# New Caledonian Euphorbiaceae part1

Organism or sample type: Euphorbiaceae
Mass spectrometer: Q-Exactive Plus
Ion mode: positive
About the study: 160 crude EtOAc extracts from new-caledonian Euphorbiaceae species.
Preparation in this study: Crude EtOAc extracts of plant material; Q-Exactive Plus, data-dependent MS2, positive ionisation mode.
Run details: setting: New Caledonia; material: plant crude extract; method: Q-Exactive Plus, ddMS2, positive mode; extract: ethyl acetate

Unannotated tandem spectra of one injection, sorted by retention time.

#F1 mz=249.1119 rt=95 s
strong (>30%): 131.086 159.080 187.075 204.078 249.112
medium (5-30%): 128.062 129.070 133.065 141.069 143.085 144.057 145.065 157.065 161.096 169.076 170.072 171.080 173.059 175.075 188.080 189.091 199.075 203.070 205.084 216.078 221.117 231.101
weak (<5%): 198.067

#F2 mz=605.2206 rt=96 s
strong (>30%): 443.167 605.220
medium (5-30%): 63.923 63.927 185.042 257.078 411.141 427.137 442.157 444.171
weak (<5%): 428.141

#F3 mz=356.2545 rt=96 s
strong (>30%): 114.092
medium (5-30%): 85.065 96.081 113.060 131.118 208.133 227.175 244.202
weak (<5%): 190.123

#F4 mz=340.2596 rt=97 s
strong (>30%): 96.081 114.091 209.165 227.175 322.249 340.259
medium (5-30%): 69.070 113.107 210.168 226.191 323.253
weak (<5%): 63.969 228.159

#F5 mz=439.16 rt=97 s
strong (>30%): 59.050 69.034 83.049 89.060 111.044 123.044 135.044 149.060 151.039 155.070 161.059 177.055 183.065 191.106 219.065 375.108
medium (5-30%): 85.029 121.065 137.060 147.044 153.055 173.059 175.075 189.054 191.070 201.091 205.049 213.090

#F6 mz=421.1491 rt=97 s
strong (>30%): 137.060 153.054 161.060 167.070 192.078
medium (5-30%): 64.033 64.037 85.029 107.049 125.060 131.049 132.057 133.065 149.060 160.052 163.039 165.054 177.055 179.070 180.078 181.049 191.070 193.049 193.083 207.065 249.076 363.163 371.112

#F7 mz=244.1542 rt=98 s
strong (>30%): 85.065 113.060 114.091
medium (5-30%): 132.102

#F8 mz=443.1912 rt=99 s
strong (>30%): 111.044 133.065 193.086
medium (5-30%): 59.050 64.004 69.070 89.060 95.049 97.029 97.065 105.070 109.065 123.044 129.055 134.068 143.070 149.096 161.060 175.075 187.075 189.055 191.070 207.101 221.080 223.113 241.122 269.117 337.128

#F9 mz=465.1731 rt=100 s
strong (>30%): 63.926 465.173
weak (<5%): 63.923 129.938 232.950 270.173 389.156 433.145 447.165

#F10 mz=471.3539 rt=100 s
strong (>30%): 114.091 209.165 227.175 228.159 245.186 322.248 341.242 358.269 453.343 471.353
medium (5-30%): 63.902 96.081 113.107 132.102 137.060 177.054 210.149 226.191 229.162 340.258 342.247 359.273 435.334 454.331
weak (<5%): 69.070 123.044 151.076

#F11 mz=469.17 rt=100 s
strong (>30%): 123.044 155.070 183.065
medium (5-30%): 95.049 137.060 140.046 156.073 165.055 167.070 181.049 195.065 207.065 208.073
weak (<5%): 180.078 193.049

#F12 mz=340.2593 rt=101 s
strong (>30%): 96.081 113.107 114.091 209.165 227.175 322.248 340.259
medium (5-30%): 69.070 210.168 226.191 228.159
weak (<5%): 115.076

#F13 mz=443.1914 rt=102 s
strong (>30%): 89.060 109.065 111.045 123.044 133.065 187.075 193.086 221.081
medium (5-30%): 59.050 69.070 95.049 97.029 97.065 129.055 139.039 143.070 149.096 153.018 161.060 175.075 189.055 191.070 207.100 223.112 269.117 297.111 321.198 337.129

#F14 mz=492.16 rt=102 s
strong (>30%): 205.047
medium (5-30%): 206.050 266.076
weak (<5%): 379.268

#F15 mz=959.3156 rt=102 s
strong (>30%): 205.047 266.076
medium (5-30%): 267.083 491.152

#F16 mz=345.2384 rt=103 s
strong (>30%): 114.091 228.159
medium (5-30%): 96.081 132.102 137.059 227.175 245.186 327.227

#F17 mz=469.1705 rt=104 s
strong (>30%): 123.044 155.070 183.065
medium (5-30%): 95.050 137.059 140.047 153.018 156.073 163.039 165.055 167.070 177.054 181.050 193.050 207.065 208.073 225.076
weak (<5%): 149.060 184.069

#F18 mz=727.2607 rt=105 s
strong (>30%): 167.070
medium (5-30%): 123.044 149.060 153.091 163.039 177.055 181.086 193.049 209.080 329.100

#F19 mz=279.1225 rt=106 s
strong (>30%): 145.101 159.117 173.096 187.111 215.106 237.075
medium (5-30%): 97.029 105.070 107.086 119.086 131.085 143.085 147.080 149.023 157.101 165.091 169.101 171.117 175.112 191.070 191.106 197.096 205.122 219.101 233.117 243.101 261.112 279.122

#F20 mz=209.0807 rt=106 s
strong (>30%): 106.042 121.065 149.060 177.054 194.057 209.081
medium (5-30%): 55.018 64.947 75.045 91.055 93.034 93.070 95.049 97.065 103.055 107.049 125.060 131.049 134.036 148.052 153.054 153.091 159.044 166.062 178.059 181.086 185.927 203.938

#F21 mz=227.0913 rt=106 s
strong (>30%): 121.065 149.060 167.070 177.055 194.057 195.065 209.080
medium (5-30%): 93.070 96.081 103.054 107.049 114.092 123.044 131.049 135.044 137.060 148.052 153.018 153.054 167.004 168.074 210.083

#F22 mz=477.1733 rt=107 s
strong (>30%): 205.047 315.086
medium (5-30%): 250.081 300.062 316.090 459.294
weak (<5%): 206.051 477.180

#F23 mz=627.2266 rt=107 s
strong (>30%): 465.173
medium (5-30%): 63.890 466.176 627.227
weak (<5%): 609.217

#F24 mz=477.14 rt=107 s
strong (>30%): 205.047 315.086 459.294
medium (5-30%): 250.081 300.063 316.089
weak (<5%): 206.052 460.296

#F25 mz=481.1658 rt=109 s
strong (>30%): 481.167
medium (5-30%): 64.075 137.060
weak (<5%): 56.971 123.044 161.060 167.070 265.086 290.279 297.110 321.094 343.151 419.169 453.174 463.157 469.019 469.085

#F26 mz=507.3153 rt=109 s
strong (>30%): 507.315
medium (5-30%): 379.268
weak (<5%): 63.995 205.047 266.184 293.099 307.115 377.204 380.271 489.301 490.292

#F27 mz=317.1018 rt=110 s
strong (>30%): 137.060 151.039 163.039 257.081 267.065 299.091
medium (5-30%): 125.023 135.044 139.039 147.044 153.018 154.022 161.059 165.055 171.044 175.039 189.091 193.050 197.060 199.075 203.070 211.075 225.054 229.086 239.069 281.081 284.068 287.091

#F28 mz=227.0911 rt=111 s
strong (>30%): 121.065 149.060 153.018 167.070 177.055 194.057 195.065 209.081
medium (5-30%): 57.034 63.954 93.070 95.049 96.081 107.049 114.091 127.039 148.052 153.054 167.004 171.028 210.084
weak (<5%): 61.029 79.055 91.055 135.044

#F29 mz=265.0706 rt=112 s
strong (>30%): 81.034 109.029 121.029
medium (5-30%): 69.034 99.044 139.039 265.071
weak (<5%): 53.039 122.032

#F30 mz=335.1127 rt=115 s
strong (>30%): 59.050 169.065 171.080 199.112 215.070 243.101
medium (5-30%): 69.070 97.065 109.065 131.085 137.060 143.085 147.044 159.080 165.055 171.117 175.039 187.075 197.059 197.096 215.106 225.091 227.106 255.101 260.068 271.096 273.076 320.052

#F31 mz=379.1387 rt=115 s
strong (>30%): 95.013 109.065 113.023 137.060 145.065 161.059 163.075 185.095 201.091 229.086 241.122 269.117 315.123
medium (5-30%): 59.050 69.034 95.050 133.065 145.101 155.070 157.101 173.060 173.096 175.111 179.071 211.075 213.091 213.126 297.111

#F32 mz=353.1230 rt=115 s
strong (>30%): 81.070 109.065 123.044 127.076 137.060 153.054 155.070
medium (5-30%): 85.065 95.050 97.065 107.049 111.044 125.060 135.044 149.060 151.039 163.039 177.054 181.049 187.112 199.060 215.106 225.091 227.107 243.101 245.117 253.086 271.097

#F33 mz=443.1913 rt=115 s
strong (>30%): 63.998 97.065 109.065 133.065 187.075 221.080
medium (5-30%): 59.050 69.070 89.060 97.029 105.070 111.044 123.044 125.060 149.096 161.059 163.075 165.091 175.075 177.091 189.055 191.070 193.086 207.101 209.096 241.122 269.117 297.113

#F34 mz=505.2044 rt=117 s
strong (>30%): 205.047
medium (5-30%): 206.050 217.083 293.099 307.115 505.204

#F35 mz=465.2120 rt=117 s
strong (>30%): 161.060 189.091 303.050
medium (5-30%): 85.029 161.096 167.070 175.075 181.086 190.094 207.101 304.053 446.260
weak (<5%): 114.091 163.075 285.111

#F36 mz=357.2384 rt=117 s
strong (>30%): 114.091
medium (5-30%): 85.065 96.081 113.060 132.102 190.122 208.133 227.175 228.159 245.185

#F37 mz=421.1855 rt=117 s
strong (>30%): 147.044 149.059 167.070 175.075 181.086 346.141
medium (5-30%): 63.912 107.049 121.065 123.044 129.070 137.060 147.080 153.055 157.065 161.060 163.075 179.070 180.078 223.075 241.086 251.105 269.080 271.097 283.095 288.099 301.107 332.125

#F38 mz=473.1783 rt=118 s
strong (>30%): 63.891 167.070 368.122 398.133 473.177
medium (5-30%): 63.894 311.091 349.104 367.114 369.127 380.122 383.109 399.136
weak (<5%): 189.052 443.167

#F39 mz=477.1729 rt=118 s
strong (>30%): 205.047 250.081
medium (5-30%): 189.052 206.051 266.076 477.173
weak (<5%): 267.082

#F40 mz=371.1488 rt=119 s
strong (>30%): 137.060 159.080 167.070 217.086 249.091 261.090
medium (5-30%): 107.050 131.085 187.075 233.096 241.085 247.096 251.106 277.086 278.093 279.101 281.116 285.076 293.117 300.099 306.088 307.097 309.110 313.107 321.112 323.090 326.114 353.139

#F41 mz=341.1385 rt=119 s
strong (>30%): 137.060 187.075 189.091 291.101
medium (5-30%): 64.045 96.081 114.091 157.065 174.067 175.075 199.075 217.085 231.080 239.070 247.075 248.083 249.090 251.106 263.106 270.088 271.096 276.078 279.101 292.108 293.080 296.104 308.104 323.127

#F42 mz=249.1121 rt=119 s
strong (>30%): 131.086 159.080 187.075 204.078 249.112
medium (5-30%): 129.070 141.070 143.085 144.057 145.065 157.065 160.084 161.096 169.077 170.072 171.080 173.060 175.075 188.081 189.091 198.067 199.075 203.070 205.085 216.078 218.093 221.117 231.101

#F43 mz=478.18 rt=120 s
strong (>30%): 205.047
medium (5-30%): 206.050 250.081 266.076 267.080 478.177
weak (<5%): 167.070

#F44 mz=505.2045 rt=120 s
strong (>30%): 205.047
medium (5-30%): 206.051 293.099 307.115 505.205
weak (<5%): 217.083

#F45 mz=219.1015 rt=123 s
strong (>30%): 131.086 159.080 174.068 189.091 201.091 219.102
medium (5-30%): 129.070 131.049 141.070 144.057 157.065 158.073 169.065 170.072 175.075 186.068 187.076 190.094 191.107

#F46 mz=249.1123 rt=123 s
strong (>30%): 131.086 159.080 187.075 204.078 249.112
medium (5-30%): 63.918 129.070 133.065 141.070 143.086 144.057 145.065 157.065 161.096 169.076 170.072 171.080 173.060 189.091 199.075 203.070 216.078 219.101 221.117 231.101
weak (<5%): 153.069 198.067 218.093

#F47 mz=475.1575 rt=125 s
strong (>30%): 189.052 205.047 250.081
medium (5-30%): 206.050 251.085
weak (<5%): 235.058

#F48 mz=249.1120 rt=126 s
strong (>30%): 131.086 159.080 187.075 204.078 249.112
medium (5-30%): 64.034 64.038 128.062 129.070 141.070 143.086 144.057 145.065 153.070 157.065 160.084 161.096 169.076 170.072 171.080 173.059 189.091 199.075 203.070 205.085 216.078 221.117 231.102

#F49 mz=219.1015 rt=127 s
strong (>30%): 174.067 189.091 201.091 219.101
medium (5-30%): 64.058 129.070 131.085 141.070 156.073 157.065 158.073 159.080 169.065 170.073 175.075 186.067 190.095 191.106

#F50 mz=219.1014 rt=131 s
strong (>30%): 174.067 189.091 201.091 219.101
medium (5-30%): 64.057 129.070 131.085 141.070 157.065 158.072 159.080 169.064 170.072 175.075 186.067 190.094 191.106
weak (<5%): 188.082

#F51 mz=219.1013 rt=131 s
strong (>30%): 174.067 189.091 201.091 219.101
medium (5-30%): 129.070 131.085 132.089 141.070 157.065 158.072 159.080 160.084 169.064 170.071 175.073 186.067 190.094 191.108 202.094
weak (<5%): 187.072
